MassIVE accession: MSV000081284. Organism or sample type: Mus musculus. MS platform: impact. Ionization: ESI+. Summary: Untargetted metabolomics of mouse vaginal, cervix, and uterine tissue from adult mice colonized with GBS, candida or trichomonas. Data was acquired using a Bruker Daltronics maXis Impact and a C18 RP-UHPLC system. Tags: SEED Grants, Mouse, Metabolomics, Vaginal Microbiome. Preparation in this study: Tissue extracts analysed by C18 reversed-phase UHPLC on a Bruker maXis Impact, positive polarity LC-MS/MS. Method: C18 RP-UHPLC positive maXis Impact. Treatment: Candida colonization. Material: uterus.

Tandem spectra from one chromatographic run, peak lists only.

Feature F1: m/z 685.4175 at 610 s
90.9756[11]|158.9600[5]|184.0690[17]|216.9210[7]|226.9442[13]|243.9374[7]|682.5039[5]|682.7731[86]|683.1121[94]|683.4499[61]
683.7811[33]|685.4200[100]

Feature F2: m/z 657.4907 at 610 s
158.9602[3]|216.9142[4]|226.9409[4]|252.8664[5]|283.2579[5]|315.1862[3]|318.1991[3]|319.2137[4]|320.8523[4]|375.2390[5]
653.7588[7]|654.0909[16]|654.4585[25]|654.7600[3]|655.4736[31]|655.5870[4]|657.4905[100]

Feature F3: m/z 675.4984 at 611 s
158.9597[10]|184.0662[15]|226.9444[7]|265.9525[6]|282.2654[6]|335.2134[9]|653.7595[4]|672.4702[18]|673.4829[21]|675.5007[100]

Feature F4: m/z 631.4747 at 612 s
90.9763[11]|129.9839[5]|158.9598[24]|226.9447[34]|291.1842[6]|313.2737[4]|319.2147[6]|605.3909[4]|629.0714[4]|629.4594[38]
631.4731[100]

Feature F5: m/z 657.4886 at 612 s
129.9829[6]|158.9570[6]|216.9181[6]|218.9135[7]|226.9448[12]|283.2551[5]|311.2852[4]|319.2137[12]|321.2315[7]|375.2419[6]
653.6929[5]|653.7567[9]|654.0897[19]|654.4532[12]|654.7700[6]|655.4739[87]|657.4911[100]

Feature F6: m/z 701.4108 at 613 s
90.9740[2]|158.9598[7]|184.0675[10]|216.9165[2]|226.9453[32]|294.9342[3]|359.2057[2]|362.9134[3]|363.2456[2]|631.4020[2]
631.4729[13]|632.4835[5]|633.4811[4]|682.7596[2]|697.7839[4]|698.1221[3]|698.4041[2]|698.4659[5]|698.5534[6]|699.4995[34]
701.4122[100]

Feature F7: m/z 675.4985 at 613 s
129.9827[5]|158.9582[4]|184.0685[22]|216.9182[4]|226.9439[7]|265.9542[5]|282.2679[8]|335.2047[6]|341.2996[4]|391.2351[5]
653.4194[5]|653.7535[4]|672.4733[19]|673.4792[27]|675.4996[100]

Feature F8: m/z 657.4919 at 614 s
216.9156[7]|226.9449[11]|265.9639[3]|319.2177[12]|320.2208[3]|335.2476[3]|370.3171[3]|375.2456[4]|653.7581[14]|654.0952[28]
654.4281[14]|654.6030[3]|654.7561[4]|655.4745[71]|657.4878[100]

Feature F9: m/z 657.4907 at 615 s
90.9754[2]|216.9175[2]|226.9439[3]|319.2153[13]|320.2125[3]|339.2838[4]|375.2420[5]|653.7520[6]|654.0909[8]|654.4283[8]
654.5903[3]|655.4734[47]|657.4894[100]

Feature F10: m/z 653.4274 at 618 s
121.0994[10]|158.9570[11]|175.1245[10]|216.9147[11]|226.9442[24]|261.2107[11]|277.2134[12]|283.2542[9]|311.2861[25]|313.2670[13]
319.2148[100]|335.2506[12]|337.2635[23]|338.2679[11]|339.2823[23]|341.2000[10]|351.2406[15]|375.2398[22]|398.3544[12]|589.4734[16]
650.4620[12]|653.4333[100]

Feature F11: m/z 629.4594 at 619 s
90.9723[1]|129.9849[1]|158.9585[4]|218.9162[1]|226.9458[2]|313.2640[1]|317.2011[9]|318.2063[2]|373.2261[4]|374.2280[2]
558.4769[2]|559.4672[1]|629.4606[100]

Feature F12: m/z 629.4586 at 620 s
158.9587[2]|226.9437[2]|313.2633[3]|317.1993[18]|318.2043[3]|373.2246[10]|374.2272[2]|558.4716[3]|559.4720[1]|629.4589[100]

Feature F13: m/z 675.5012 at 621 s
129.9852[4]|184.0697[15]|200.9446[6]|226.9465[4]|265.9558[9]|277.2096[4]|333.1897[8]|335.2095[9]|351.2469[4]|389.2202[8]
391.2365[7]|392.2363[4]|615.4802[6]|672.4683[7]|672.7745[6]|673.1100[6]|673.4822[87]|675.4983[100]

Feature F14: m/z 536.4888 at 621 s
129.9817[8]|250.2454[12]|262.2458[100]|263.2482[21]|280.2556[14]

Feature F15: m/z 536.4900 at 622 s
90.9734[5]|129.9833[7]|250.2441[16]|262.2458[100]|263.2468[26]|264.2514[4]|280.2558[13]

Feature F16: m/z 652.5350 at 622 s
158.9596[13]|161.1268[6]|179.1365[16]|216.9131[10]|226.9440[25]|277.2094[20]|313.2638[11]|317.2008[100]|318.2033[18]|319.2191[14]
339.2771[14]|340.2796[6]|351.2449[11]|352.2480[6]|373.2240[63]|374.2268[6]|375.2364[7]|589.4737[11]|648.4235[6]|650.4196[6]

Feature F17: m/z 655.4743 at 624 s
90.9761[1]|216.9147[1]|226.9480[2]|277.2070[1]|317.2007[22]|318.2036[5]|339.2798[3]|351.2462[1]|373.2261[10]|374.2237[2]
655.4742[100]

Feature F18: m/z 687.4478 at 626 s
184.0654[12]|216.9161[14]|218.9096[8]|226.9437[15]|684.4381[9]|684.5104[10]|684.5784[10]|685.4248[9]|687.4468[100]

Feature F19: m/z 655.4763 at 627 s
158.9602[2]|216.9161[1]|226.9442[1]|277.2128[1]|317.2008[21]|318.2044[5]|319.2194[2]|339.2817[2]|340.2888[1]|373.2261[7]
374.2267[1]|655.4756[100]

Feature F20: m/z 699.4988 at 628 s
90.9742[2]|129.9840[2]|158.9582[9]|184.0706[2]|226.9443[21]|265.9559[2]|341.3046[3]|359.2131[13]|360.2092[4]|362.9102[3]
415.2422[7]|416.2310[3]|696.7896[6]|697.1223[2]|697.4437[4]|697.4803[5]|697.7803[2]|699.5016[100]

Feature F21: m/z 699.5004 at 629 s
158.9595[3]|226.9460[23]|341.2948[4]|342.3067[3]|359.2140[15]|360.2158[4]|415.2337[5]|559.3818[2]|697.1191[5]|697.1905[3]
697.4403[9]|699.5011[100]

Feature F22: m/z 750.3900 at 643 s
216.9162[5]|226.9459[10]|709.3660[100]|710.3711[46]|711.3671[50]|712.3661[20]

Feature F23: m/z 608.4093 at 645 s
90.9759[2]|129.9851[6]|158.9601[8]|197.9691[5]|200.9467[4]|216.9176[2]|226.9458[9]|265.9560[17]|336.9219[2]|608.4081[100]

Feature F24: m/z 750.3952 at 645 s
226.9458[6]|709.3649[100]|710.3696[45]|711.3647[63]|712.3675[15]

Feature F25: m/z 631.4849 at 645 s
90.9742[4]|158.9597[23]|226.9458[58]|294.9326[6]|418.2438[8]|474.3008[40]|475.3004[17]|530.3640[46]|531.3680[17]|586.4229[43]
587.4296[17]|588.4279[4]|628.7487[79]|629.0842[100]|629.4178[62]|629.7567[21]|631.4892[9]

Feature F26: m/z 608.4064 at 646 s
90.9752[6]|129.9852[20]|158.9611[12]|197.9721[7]|200.9459[13]|226.9447[18]|265.9581[19]|336.9207[5]|608.4092[100]

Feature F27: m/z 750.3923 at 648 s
709.3665[100]|710.3708[45]|711.3673[48]|712.3672[19]

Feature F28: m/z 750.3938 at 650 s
709.3661[100]|710.3692[48]|711.3653[50]|712.3692[16]

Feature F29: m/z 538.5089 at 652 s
252.2636[12]|264.2627[100]|265.2663[22]|282.2718[17]

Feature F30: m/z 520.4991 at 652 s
252.2622[13]|264.2631[100]|265.2666[22]|282.2719[17]

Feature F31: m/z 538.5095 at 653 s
252.2636[10]|264.2632[100]|265.2668[22]|282.2729[18]|283.2783[5]

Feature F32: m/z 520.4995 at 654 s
252.2643[20]|264.2630[100]|265.2659[25]|282.2739[24]

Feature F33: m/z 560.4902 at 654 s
129.9829[3]|158.9609[8]|218.9136[5]|226.9473[10]|557.4100[3]|560.4914[100]

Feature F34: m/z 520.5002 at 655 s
90.9763[4]|252.2631[15]|264.2632[100]|265.2667[23]|282.2722[17]

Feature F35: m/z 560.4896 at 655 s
90.9758[7]|158.9581[8]|216.9164[6]|218.9186[5]|226.9451[8]|560.4916[100]

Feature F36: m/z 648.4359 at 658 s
90.9741[3]|129.9843[3]|158.9603[3]|226.9472[12]|265.9587[4]|347.1703[3]|648.4332[100]

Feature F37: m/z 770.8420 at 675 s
158.9599[15]|226.9471[100]|227.9518[6]|265.9605[8]|294.9360[8]|362.9191[22]|430.9068[15]

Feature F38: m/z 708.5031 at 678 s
129.9862[4]|226.9476[8]|265.9568[9]|383.1369[4]|439.2007[8]|495.2051[6]|495.2595[71]|496.2629[26]|497.2653[6]|551.3207[97]
552.3246[31]|553.3260[11]|607.3841[99]|608.3837[47]|609.3895[8]|663.4464[100]|664.4475[50]|665.4521[12]

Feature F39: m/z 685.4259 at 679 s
685.4262[100]

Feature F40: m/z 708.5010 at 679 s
226.9482[7]|439.1973[8]|495.2574[63]|496.2598[19]|497.2643[4]|551.3215[83]|552.3223[39]|553.3275[6]|607.3824[100]|608.3845[46]
609.3880[8]|663.4440[84]|664.4472[44]|665.4486[11]

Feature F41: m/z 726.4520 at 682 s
685.4258[100]|686.4297[50]|687.4313[10]

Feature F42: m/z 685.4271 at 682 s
685.4266[100]

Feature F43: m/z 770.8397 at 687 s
90.9759[8]|129.9892[5]|158.9603[18]|226.9471[100]|227.9503[6]|265.9574[6]|294.9351[6]|362.9201[25]|430.9102[14]

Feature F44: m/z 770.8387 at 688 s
90.9757[7]|158.9621[19]|226.9470[100]|227.9495[4]|265.9603[9]|294.9359[13]|362.9210[26]|430.9078[11]

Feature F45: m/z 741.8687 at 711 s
129.9857[25]|158.9633[28]|197.9715[13]|226.9483[87]|227.9543[6]|265.9586[100]|294.9376[7]|304.9745[6]|333.9432[5]|362.9219[14]
401.9348[20]|430.9138[9]|469.9139[7]|599.4973[15]|721.1473[5]

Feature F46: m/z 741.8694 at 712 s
90.9764[13]|129.9864[21]|158.9613[18]|197.9701[12]|226.9488[100]|227.9528[6]|265.9608[98]|266.9642[8]|362.9251[12]|401.9357[22]
430.9105[6]|469.9158[7]|599.4971[7]|721.4841[5]|739.5291[5]

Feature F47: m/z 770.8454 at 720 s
90.9760[5]|158.9625[22]|226.9494[100]|227.9523[6]|265.9594[4]|294.9373[7]|362.9238[21]|430.9111[17]

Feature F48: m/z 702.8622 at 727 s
158.9630[22]|184.0711[14]|226.9501[100]|362.9249[15]|430.9149[6]

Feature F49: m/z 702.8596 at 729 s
90.9768[8]|158.9632[21]|184.0722[29]|226.9498[100]|362.9254[15]|430.9117[5]

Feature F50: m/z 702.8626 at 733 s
90.9765[8]|158.9634[27]|184.0712[6]|226.9502[100]|294.9378[5]|362.9249[13]|430.9140[7]

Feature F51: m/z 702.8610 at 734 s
90.9762[6]|158.9641[26]|184.0720[21]|226.9503[100]|294.9356[7]|362.9251[14]|430.9112[5]
